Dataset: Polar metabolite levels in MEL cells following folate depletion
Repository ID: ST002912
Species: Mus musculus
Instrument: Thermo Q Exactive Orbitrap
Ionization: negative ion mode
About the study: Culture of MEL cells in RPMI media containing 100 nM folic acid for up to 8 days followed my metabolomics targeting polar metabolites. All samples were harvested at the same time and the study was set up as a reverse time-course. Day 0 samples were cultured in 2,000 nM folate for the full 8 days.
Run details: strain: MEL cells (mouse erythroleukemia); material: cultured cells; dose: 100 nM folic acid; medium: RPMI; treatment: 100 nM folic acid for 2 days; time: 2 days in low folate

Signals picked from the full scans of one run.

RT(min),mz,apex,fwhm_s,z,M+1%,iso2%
5.61,264.045,4.5e4,10,-,-,-
5.61,127.052,4.0e4,56,-,-,-
5.64,89.022,5.1e5,10,-,-,-
5.64,88.997,2.2e5,19,-,-,-
5.64,89.053,1.6e5,16,-,-,-
5.64,219.078,6.0e4,11,-,-,-
5.64,242.008,4.9e4,38,-,-,-
5.64,499.202,4.8e4,13,-,-,-
5.64,85.005,4.4e4,17,-,-,-
5.66,89.002,1.8e5,11,-,-,-
5.66,138.988,5.6e4,65,-,-,-
5.69,127.999,5.5e4,74,-,-,-
5.69,173.082,3.0e4,10,-,-,-
5.73,173.027,5.1e4,47,-,-,-
5.73,283.095,2.9e4,14,-,-,-
5.76,116.960,3.9e5,33,-,-,-
5.76,214.084,2.1e5,16,-,-,-
5.76,90.972,1.9e5,104,-,-,-
5.76,129.024,7.6e4,14,-,-,-
5.76,285.208,3.7e4,16,-,-,-
5.78,146.025,5.5e4,19,-,-,-
5.81,192.002,4.0e4,16,-,-,-
5.81,396.350,4.0e4,7,-,-,-
5.81,793.548,3.5e4,14,-,-,-
5.83,279.161,5.4e4,9,-,-,-
5.83,129.068,3.0e4,13,-,-,-
5.85,86.025,3.7e4,11,-,-,-
5.88,161.065,1.3e5,14,-,-,-
5.88,121.031,1.2e5,39,-,-,-
5.90,187.049,3.4e5,21,-,-,-
5.90,142.999,2.2e5,11,-,-,-
5.90,114.936,1.1e5,24,-,-,-
5.90,110.036,6.7e4,14,-,-,-
5.90,191.108,5.5e4,19,-,-,-
5.90,270.253,3.9e4,7,-,-,-
5.92,211.009,9.8e4,20,-,-,-
5.92,334.079,8.0e4,27,-,-,-
5.95,125.047,4.8e5,17,-,-,-
5.95,89.033,8.1e4,47,-,-,-
5.95,352.214,4.7e4,7,-,-,-
5.97,137.025,3.9e4,30,-,-,-
5.97,517.212,3.8e4,7,-,-,-
6.00,130.083,2.0e5,19,-,-,-
6.00,130.084,1.4e5,11,-,-,-
6.00,232.047,1.4e5,14,-,-,-
6.00,258.080,7.8e4,40,-,-,-
6.00,179.057,4.9e4,31,-,-,-
6.00,89.043,4.6e4,60,-,-,-
6.02,210.983,2.0e5,81,-,-,-
6.02,352.090,1.4e5,31,-,-,-
6.02,130.094,8.5e4,20,-,-,-
6.02,396.350,5.9e4,13,-,-,-
6.02,156.999,5.0e4,19,-,-,-
6.02,212.018,4.5e4,14,-,-,-
6.04,133.032,1.6e5,63,-,-,-
6.04,182.989,7.0e4,23,-,-,-
6.04,130.040,6.9e4,13,-,-,-
6.04,130.136,6.7e4,49,-,-,-
6.04,247.064,5.7e4,17,-,-,-
6.04,281.151,5.2e4,251,-,-,-
6.07,96.978,1.6e5,19,-,-,-
6.09,304.105,6.9e4,20,-,-,-
6.11,88.997,2.0e5,37,-,-,-
6.11,384.098,5.4e4,11,-,-,-
6.11,237.077,5.0e4,11,-,-,-
6.14,89.031,8.1e4,66,-,-,-
6.14,267.074,8.0e4,21,-,-,-
6.14,89.016,6.9e4,70,-,-,-
6.14,131.094,5.2e4,10,-,-,-
6.16,118.015,1.4e5,6,-,-,-
6.19,199.013,2.4e5,60,-,-,-
6.19,89.003,1.7e5,26,-,-,-
6.19,155.023,5.6e4,13,-,-,-
6.19,222.016,4.3e4,11,-,-,-
6.21,213.002,1.4e5,88,-,-,-
6.21,187.035,1.2e5,24,-,-,-
6.21,429.153,7.0e4,20,-,-,-
6.21,113.996,6.4e4,23,-,-,-
6.21,270.947,6.4e4,39,-,-,-
6.21,140.036,5.3e4,102,-,-,-
6.23,217.036,1.9e5,57,-,-,-
6.23,256.992,1.4e5,26,-,-,-
6.23,188.050,1.0e5,40,-,-,-
6.23,154.015,9.6e4,77,-,-,-
6.23,89.014,7.5e4,17,-,-,-
6.23,457.176,6.1e4,32,-,-,-
6.23,228.010,5.8e4,52,-,-,-
6.23,186.958,4.9e4,33,-,-,-
6.23,155.072,4.3e4,11,-,-,-
6.26,89.002,2.0e5,10,-,-,-
6.26,290.946,9.7e4,32,-,-,-
6.26,190.008,9.4e4,46,-,-,-
6.26,142.015,8.1e4,143,-,-,-
6.26,390.982,6.9e4,26,-,-,-
6.26,130.999,5.3e4,46,-,-,-
6.28,175.014,1.2e5,24,-,-,-
6.28,156.031,1.2e5,49,-,-,-
6.28,141.020,7.3e4,29,-,-,-
6.28,128.980,5.6e4,36,-,-,-
6.28,186.974,5.0e4,30,-,-,-
